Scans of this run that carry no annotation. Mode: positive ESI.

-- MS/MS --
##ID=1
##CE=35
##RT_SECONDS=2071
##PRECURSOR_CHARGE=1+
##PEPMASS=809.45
mz, rel. int.
369.33, 38
441.15, 20
580.38, 18
595.48, 58
666.31, 14
694.62, 36
710.46, 29
711.52, 32
714.82, 14
737.62, 91
749.75, 17
762.65, 14
764.13, 16
764.93, 25
773.03, 24
773.93, 16
781.52, 33
788.55, 13
789.64, 12
790.87, 100
791.68, 48
792.45, 31

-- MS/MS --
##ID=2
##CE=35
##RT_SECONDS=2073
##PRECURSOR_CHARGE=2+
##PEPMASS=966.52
mz, rel. int.
845.65, 26
848.80, 15
852.73, 15
857.67, 17
858.48, 20
866.43, 20
894.37, 22
902.92, 33
903.65, 66
921.84, 14
937.00, 16
945.30, 18
948.32, 15
949.25, 100
950.29, 22
958.01, 16
1061.57, 22
1062.60, 14
1175.64, 27
1233.73, 16
1380.78, 26
1381.87, 14

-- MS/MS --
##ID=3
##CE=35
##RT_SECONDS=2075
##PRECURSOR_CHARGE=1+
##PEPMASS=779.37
mz, rel. int.
437.28, 12
480.26, 25
534.23, 16
551.35, 33
591.27, 6
619.37, 6
636.41, 6
646.34, 7
647.35, 14
648.31, 8
649.29, 6
664.37, 38
665.64, 7
666.41, 41
733.61, 7
734.44, 14
743.52, 8
744.41, 19
751.39, 37
760.79, 8
761.41, 64
762.39, 100

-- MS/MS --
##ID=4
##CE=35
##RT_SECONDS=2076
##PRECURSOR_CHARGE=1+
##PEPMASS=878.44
mz, rel. int.
480.23, 5
551.32, 12
579.33, 7
650.40, 7
651.37, 5
664.50, 10
666.31, 6
692.49, 9
747.44, 6
748.40, 6
749.48, 6
761.35, 18
762.34, 5
763.48, 8
765.30, 58
779.46, 14
832.70, 8
833.45, 15
843.41, 18
850.44, 60
860.42, 87
861.38, 100

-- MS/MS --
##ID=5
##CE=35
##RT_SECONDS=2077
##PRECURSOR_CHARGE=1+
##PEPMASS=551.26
mz, rel. int.
249.06, 5
252.10, 23
267.20, 3
306.07, 4
324.21, 4
347.24, 9
363.11, 8
365.18, 4
381.22, 5
409.28, 4
419.22, 3
437.24, 9
438.23, 12
466.29, 2
480.11, 4
505.40, 3
506.25, 12
515.42, 5
516.31, 13
523.28, 29
533.23, 42
534.23, 100

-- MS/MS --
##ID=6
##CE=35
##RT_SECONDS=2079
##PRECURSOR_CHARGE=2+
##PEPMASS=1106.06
mz, rel. int.
664.35, 31
779.37, 42
878.48, 63
956.48, 32
957.13, 24
991.64, 43
1088.58, 24
1089.29, 33
1091.52, 100
1092.54, 32
1220.62, 58
1221.68, 20
1333.64, 91
1334.69, 37
1432.72, 56
1433.74, 31
1547.74, 71
1548.73, 53
1660.81, 23
1774.90, 17
1808.88, 29
1809.92, 20

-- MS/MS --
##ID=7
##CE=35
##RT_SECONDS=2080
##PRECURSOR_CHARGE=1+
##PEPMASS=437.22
mz, rel. int.
156.00, 9
176.11, 3
178.19, 4
206.07, 4
221.04, 14
249.05, 71
251.18, 10
263.09, 3
264.11, 6
267.05, 61
290.22, 7
306.14, 5
324.10, 26
336.15, 3
352.11, 11
391.17, 6
392.24, 8
401.19, 3
409.24, 100
418.49, 8
419.23, 77
420.24, 5

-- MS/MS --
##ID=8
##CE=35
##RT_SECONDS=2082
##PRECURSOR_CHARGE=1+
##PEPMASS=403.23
mz, rel. int.
129.00, 5
130.05, 2
147.11, 7
168.97, 5
186.09, 22
200.10, 5
218.12, 19
239.10, 7
240.06, 3
257.10, 22
283.11, 3
289.19, 5
301.06, 2
359.14, 4
367.26, 2
368.19, 12
375.25, 3
383.51, 2
384.30, 8
385.29, 28
386.25, 100
387.04, 4

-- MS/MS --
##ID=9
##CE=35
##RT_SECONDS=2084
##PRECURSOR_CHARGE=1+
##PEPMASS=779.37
mz, rel. int.
437.19, 14
480.20, 27
534.32, 14
551.24, 36
591.30, 7
619.38, 6
636.37, 7
646.38, 8
647.36, 15
648.35, 8
649.35, 7
664.36, 42
665.55, 7
666.35, 41
733.52, 7
734.43, 16
743.37, 7
744.40, 22
751.35, 41
760.77, 10
761.47, 74
762.41, 100

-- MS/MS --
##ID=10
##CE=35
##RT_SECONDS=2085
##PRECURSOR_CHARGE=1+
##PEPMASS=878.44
mz, rel. int.
480.22, 5
551.23, 12
579.22, 7
650.39, 6
651.36, 5
664.30, 14
692.33, 9
748.34, 6
749.50, 6
761.49, 15
762.46, 5
763.49, 9
764.70, 7
765.51, 47
779.38, 12
832.57, 7
833.51, 15
842.66, 7
843.43, 13
850.43, 56
860.43, 85
861.48, 100

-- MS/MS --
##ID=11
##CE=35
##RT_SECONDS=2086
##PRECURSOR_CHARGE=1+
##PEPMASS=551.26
mz, rel. int.
249.08, 5
252.10, 26
267.16, 3
306.24, 4
324.18, 5
347.30, 9
363.13, 8
365.20, 4
381.30, 5
409.23, 4
419.12, 3
437.27, 11
438.23, 13
480.24, 4
505.32, 3
506.21, 14
515.22, 5
516.29, 15
523.21, 31
532.57, 5
533.40, 52
534.28, 100

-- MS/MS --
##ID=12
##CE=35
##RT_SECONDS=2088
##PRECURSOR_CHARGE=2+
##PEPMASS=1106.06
mz, rel. int.
417.30, 19
664.40, 19
779.44, 26
805.46, 22
878.47, 34
956.41, 21
991.54, 39
1087.84, 37
1088.69, 100
1089.73, 41
1091.57, 62
1092.66, 23
1220.59, 43
1333.61, 58
1334.67, 29
1432.69, 43
1433.73, 23
1547.69, 45
1548.75, 34
1660.76, 17
1774.89, 18
1808.95, 18

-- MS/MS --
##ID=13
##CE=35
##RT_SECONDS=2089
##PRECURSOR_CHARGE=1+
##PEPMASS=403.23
mz, rel. int.
129.02, 5
147.08, 6
169.09, 4
186.03, 17
200.20, 4
218.03, 18
239.07, 5
240.08, 4
257.08, 22
274.17, 3
283.02, 11
289.18, 7
301.10, 5
359.20, 7
367.05, 4
368.21, 13
375.26, 5
384.22, 19
385.12, 38
386.18, 100
387.00, 8
394.40, 10

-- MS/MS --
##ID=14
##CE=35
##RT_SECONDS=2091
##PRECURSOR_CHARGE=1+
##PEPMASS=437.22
mz, rel. int.
156.11, 9
176.11, 3
178.15, 3
206.09, 3
221.05, 14
223.14, 3
249.04, 77
251.18, 11
263.14, 5
264.13, 6
267.12, 61
290.18, 8
300.23, 3
306.18, 5
324.11, 27
352.08, 12
391.16, 7
392.19, 6
393.12, 2
409.24, 100
419.17, 83
420.09, 4

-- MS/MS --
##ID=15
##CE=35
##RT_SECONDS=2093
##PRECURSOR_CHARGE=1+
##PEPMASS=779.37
mz, rel. int.
437.26, 13
480.24, 26
533.25, 5
534.23, 17
551.31, 37
591.34, 8
619.44, 6
636.41, 7
646.37, 8
647.38, 14
648.42, 8
649.37, 7
664.38, 43
666.26, 51
707.35, 6
733.57, 7
734.43, 15
743.66, 9
744.43, 19
751.37, 41
761.40, 82
762.41, 100

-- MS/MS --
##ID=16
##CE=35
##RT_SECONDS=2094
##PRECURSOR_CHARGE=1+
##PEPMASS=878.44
mz, rel. int.
551.26, 13
579.33, 8
650.51, 7
651.44, 6
664.31, 14
692.35, 11
747.36, 7
748.42, 7
749.50, 6
761.39, 18
763.44, 10
764.72, 10
765.42, 54
779.44, 15
832.71, 9
833.52, 14
842.57, 6
843.49, 17
850.45, 63
859.85, 12
860.61, 100
861.51, 95

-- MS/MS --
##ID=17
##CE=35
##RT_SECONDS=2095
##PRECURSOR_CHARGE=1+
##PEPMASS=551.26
mz, rel. int.
249.13, 5
252.10, 27
267.15, 4
306.19, 4
324.08, 5
347.18, 11
363.17, 9
365.22, 4
381.25, 5
409.25, 4
419.21, 4
437.23, 11
438.17, 14
466.18, 3
480.25, 4
506.31, 16
515.42, 5
516.30, 14
523.23, 35
532.72, 10
533.53, 51
534.34, 100

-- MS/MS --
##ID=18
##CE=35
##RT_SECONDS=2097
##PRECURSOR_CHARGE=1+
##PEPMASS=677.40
mz, rel. int.
232.11, 27
257.09, 28
303.26, 25
333.22, 21
359.23, 13
375.19, 38
387.16, 12
400.24, 36
401.24, 23
404.21, 32
417.29, 85
418.25, 18
446.18, 38
449.26, 17
472.24, 31
500.25, 13
517.23, 24
530.34, 19
642.29, 48
658.22, 17
659.26, 100
660.47, 77

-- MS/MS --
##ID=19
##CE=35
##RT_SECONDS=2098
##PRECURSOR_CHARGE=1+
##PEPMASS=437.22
mz, rel. int.
156.12, 9
178.15, 3
206.09, 3
221.01, 12
249.03, 70
251.05, 11
263.13, 3
264.13, 6
267.09, 56
290.27, 6
306.13, 5
324.10, 26
336.11, 3
352.22, 10
391.15, 7
392.19, 6
393.12, 4
401.12, 3
409.23, 100
418.66, 16
419.26, 71
420.15, 6

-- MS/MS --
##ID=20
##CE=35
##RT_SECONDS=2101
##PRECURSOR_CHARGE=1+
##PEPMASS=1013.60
mz, rel. int.
566.23, 4
610.42, 10
613.32, 6
623.40, 6
641.35, 8
665.26, 7
667.53, 5
679.32, 4
694.39, 11
697.42, 6
712.34, 26
726.45, 12
736.32, 11
754.34, 13
780.31, 8
790.49, 6
807.48, 45
825.39, 100
864.41, 17
882.41, 41
977.43, 6
995.57, 29

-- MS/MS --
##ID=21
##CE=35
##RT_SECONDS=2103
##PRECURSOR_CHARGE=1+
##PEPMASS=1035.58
mz, rel. int.
481.33, 1
564.39, 2
577.43, 2
592.35, 2
635.36, 3
663.36, 2
681.61, 2
706.39, 2
752.50, 2
819.55, 5
823.45, 2
847.59, 2
876.58, 3
887.59, 1
904.51, 9
922.53, 100
999.81, 2
1000.65, 6
1005.67, 4
1017.00, 3
1017.65, 21
1018.58, 4

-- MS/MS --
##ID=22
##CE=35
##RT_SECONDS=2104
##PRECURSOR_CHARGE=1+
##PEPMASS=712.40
mz, rel. int.
426.23, 7
453.14, 5
495.15, 5
497.27, 16
552.38, 13
566.29, 11
570.33, 7
584.31, 14
595.18, 7
608.31, 8
613.22, 6
623.35, 16
641.17, 8
667.33, 8
668.42, 5
676.40, 9
677.46, 14
679.90, 6
693.49, 18
694.38, 100
695.47, 16
702.87, 10

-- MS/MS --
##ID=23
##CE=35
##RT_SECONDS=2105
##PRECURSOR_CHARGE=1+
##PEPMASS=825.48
mz, rel. int.
468.31, 7
511.22, 7
539.30, 13
608.23, 8
610.29, 26
665.37, 9
679.31, 15
683.41, 6
697.32, 21
710.69, 8
711.53, 11
712.47, 15
726.28, 18
736.28, 17
754.33, 17
780.32, 11
789.34, 9
790.40, 15
797.43, 8
806.90, 36
807.54, 100
808.42, 12

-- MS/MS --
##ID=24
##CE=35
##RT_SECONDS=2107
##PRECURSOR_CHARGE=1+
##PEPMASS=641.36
mz, rel. int.
426.21, 12
495.07, 6
513.12, 10
524.39, 10
537.36, 8
542.24, 6
546.91, 6
547.98, 6
552.24, 20
569.87, 13
577.96, 6
595.23, 8
596.23, 11
596.96, 9
597.91, 5
605.08, 16
606.50, 14
613.43, 9
622.68, 47
623.34, 100
624.28, 19
632.11, 11

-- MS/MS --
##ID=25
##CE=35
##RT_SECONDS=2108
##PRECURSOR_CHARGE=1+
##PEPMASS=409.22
mz, rel. int.
178.11, 100
206.04, 42
221.13, 16
235.16, 11
239.15, 9
263.12, 49
280.08, 3
296.15, 6
321.16, 3
337.31, 3
338.20, 3
363.09, 4
364.27, 6
365.15, 12
366.10, 8
373.11, 4
374.18, 3
380.20, 4
381.14, 5
390.59, 21
391.29, 47
392.22, 72

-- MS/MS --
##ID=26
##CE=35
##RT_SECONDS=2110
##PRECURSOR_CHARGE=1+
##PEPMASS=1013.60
mz, rel. int.
610.34, 10
613.25, 7
623.34, 6
641.28, 10
665.28, 7
667.30, 7
694.40, 12
697.43, 7
712.40, 28
726.33, 13
736.31, 12
754.32, 13
780.38, 9
783.35, 4
790.43, 6
807.46, 43
808.43, 6
825.44, 100
864.45, 19
882.51, 37
977.49, 7
995.61, 30

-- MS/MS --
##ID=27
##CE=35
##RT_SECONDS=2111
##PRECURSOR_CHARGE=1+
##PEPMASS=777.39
mz, rel. int.
276.21, 10
390.39, 8
447.29, 28
568.33, 6
585.35, 8
586.35, 11
603.33, 5
630.33, 5
633.38, 34
690.48, 7
698.40, 6
715.50, 15
716.48, 9
724.41, 6
733.36, 10
740.85, 5
741.50, 13
742.40, 18
747.42, 9
758.50, 9
759.47, 100
760.43, 72

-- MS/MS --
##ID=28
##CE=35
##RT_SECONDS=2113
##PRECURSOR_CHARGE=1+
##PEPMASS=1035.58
mz, rel. int.
564.34, 2
577.46, 2
592.35, 1
635.46, 2
681.47, 2
706.52, 2
752.46, 2
819.56, 5
823.51, 2
847.52, 2
876.64, 3
887.54, 2
904.58, 8
922.55, 100
987.61, 2
990.72, 2
999.57, 3
1000.58, 6
1005.56, 5
1016.95, 5
1017.64, 23
1018.61, 6

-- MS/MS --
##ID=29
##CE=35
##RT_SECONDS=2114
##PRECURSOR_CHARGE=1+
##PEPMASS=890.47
mz, rel. int.
390.30, 6
447.27, 20
633.40, 20
655.35, 7
690.41, 51
698.31, 7
699.41, 8
759.45, 8
760.48, 6
777.48, 35
778.51, 11
811.54, 6
828.63, 10
829.65, 5
837.49, 8
846.51, 11
853.68, 5
854.47, 20
855.49, 21
871.61, 25
872.48, 100
873.52, 59

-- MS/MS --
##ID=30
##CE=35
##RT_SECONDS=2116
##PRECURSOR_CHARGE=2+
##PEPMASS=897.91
mz, rel. int.
447.25, 23
633.44, 11
690.42, 38
691.54, 10
774.29, 8
777.42, 100
778.48, 29
784.69, 7
869.56, 7
872.37, 9
879.39, 7
880.40, 54
982.39, 6
1000.39, 37
1001.45, 12
1003.59, 11
1018.31, 17
1019.38, 7
1087.47, 12
1330.41, 10
1348.55, 10
1567.72, 7

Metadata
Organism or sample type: Homo sapiens
MS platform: Thermo LTQ XL
Study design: In-gel proteomic characterization of pooled exercise-induced sweat to deepen coverage of the sweat protein content. Pooled sweat was separated on two SDS-PAGE gels with different loading (peptide-based vs protein-based), and gel slices were analysed.
Method: gel loaded with 175ug_Peptide
Treatment: exercise on treadmill
Fraction: gel slice 1
Material: sweat
Sample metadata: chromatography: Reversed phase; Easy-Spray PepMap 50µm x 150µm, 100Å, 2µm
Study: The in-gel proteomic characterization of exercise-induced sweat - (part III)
